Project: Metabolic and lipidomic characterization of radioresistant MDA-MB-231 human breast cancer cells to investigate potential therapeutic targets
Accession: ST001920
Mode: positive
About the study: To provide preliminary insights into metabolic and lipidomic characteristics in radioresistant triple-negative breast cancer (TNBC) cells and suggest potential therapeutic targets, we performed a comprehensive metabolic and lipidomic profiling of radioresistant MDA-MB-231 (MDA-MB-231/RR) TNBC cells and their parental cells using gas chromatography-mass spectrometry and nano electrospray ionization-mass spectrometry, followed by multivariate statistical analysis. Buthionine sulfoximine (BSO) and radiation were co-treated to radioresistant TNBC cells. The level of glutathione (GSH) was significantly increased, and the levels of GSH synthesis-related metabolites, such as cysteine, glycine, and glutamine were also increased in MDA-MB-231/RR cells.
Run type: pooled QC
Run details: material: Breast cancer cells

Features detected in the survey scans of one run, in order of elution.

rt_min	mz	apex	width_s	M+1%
0.30	630.3	1.8e4	2	-
0.30	769.4	1.7e4	4	-
0.30	719.6	1.9e4	8	-
0.30	687.1	1.8e4	4	-
0.30	837.1	1.8e4	2	-
0.30	843.6	1.8e4	1	-
0.30	591.8	1.7e4	6	-
0.30	718.6	2.2e4	3	-
0.30	984.9	1.9e4	5	-
0.30	824.3	1.7e4	5	-
0.30	805.0	2.8e4	3	-
0.30	706.5	2.3e4	8	-
0.30	1025.4	1.7e4	2	-
0.30	820.8	2.4e4	10	76
0.30	896.3	2.3e4	4	-
0.30	782.4	2.2e4	2	-
0.30	783.9	1.8e4	4	-
0.31	720.3	3.4e4	2	67
0.31	609.9	3.4e4	9	-
0.31	799.9	2.6e4	6	-
0.31	611.9	2.4e4	10	-
0.31	1036.0	2.2e4	2	-
0.31	641.2	2.0e4	3	-
0.31	833.2	1.8e4	5	-
0.31	504.6	1.6e4	7	-
0.31	824.9	2.0e4	3	-
0.31	814.3	2.0e4	4	-
0.31	562.6	2.3e4	7	-
0.31	833.7	2.0e4	2	-
0.31	687.2	1.8e4	8	-
0.31	614.0	1.7e4	7	-
0.31	1044.2	1.6e4	5	-
0.31	816.9	2.6e4	4	-
0.31	896.0	2.3e4	17	-
0.31	1034.5	1.6e4	2	-
0.31	819.8	3.0e4	2	-
0.31	833.4	2.3e4	15	-
0.31	577.2	2.2e4	10	-
0.31	579.6	2.1e4	17	-
0.31	718.7	1.7e4	2	-
0.31	580.0	1.7e4	3	-
0.31	577.4	1.7e4	9	-
0.31	793.0	1.6e4	5	-
0.32	832.1	1.8e4	2	-
0.32	1040.5	1.7e4	10	-
0.32	828.1	1.7e4	5	-
0.32	780.4	1.6e4	5	64
0.32	762.2	3.4e4	6	-
0.32	895.5	2.8e4	8	-
0.32	1036.0	2.2e4	2	-
0.32	608.6	2.1e4	1	-
0.32	814.5	2.1e4	4	-
0.32	1015.0	1.9e4	3	-
0.32	837.5	1.9e4	3	-
0.32	750.3	1.8e4	3	-
0.32	747.5	1.8e4	8	-
0.32	794.5	1.7e4	6	-
0.32	897.1	1.6e4	4	77
0.32	730.7	2.0e4	4	-
0.32	772.7	1.9e4	14	-
0.32	687.7	1.6e4	2	-
0.32	1169.0	1.6e4	1	-
0.32	1009.9	2.9e4	6	-
0.32	789.4	2.8e4	1	-
0.32	768.4	2.6e4	7	-
0.32	564.2	2.4e4	8	-
0.32	1036.5	2.3e4	18	-
0.32	774.6	2.2e4	3	-
0.32	628.0	1.9e4	3	-
0.32	792.4	1.9e4	8	-
0.32	1033.8	1.7e4	4	-
0.32	747.8	1.6e4	1	-
0.33	610.9	3.4e4	13	-
0.33	759.2	2.8e4	8	-
0.33	812.0	2.0e4	1	-
0.33	684.2	1.8e4	1	-
0.33	598.9	1.7e4	6	-
0.33	747.1	1.6e4	4	-
0.33	762.7	2.1e4	3	-
0.33	1168.5	1.9e4	4	-
0.33	1072.4	1.7e4	2	-
0.33	625.8	1.6e4	4	-
0.33	734.5	3.3e4	7	-
0.33	718.4	2.7e4	3	-
0.33	594.1	2.5e4	5	-
0.33	799.5	2.4e4	2	-
0.33	773.4	2.0e4	9	-
0.33	640.9	1.9e4	1	-
0.33	782.6	3.0e4	9	-
0.33	684.1	2.9e4	7	-
0.33	759.6	2.9e4	2	-
0.33	627.4	2.0e4	3	-
0.33	590.8	1.9e4	13	-
0.33	754.5	1.8e4	6	-
0.33	756.5	1.7e4	5	-
0.33	578.5	3.2e4	12	-
0.33	831.4	2.1e4	4	-
0.33	748.1	1.9e4	3	-
0.33	1043.9	1.8e4	1	-
0.33	731.6	1.7e4	2	-
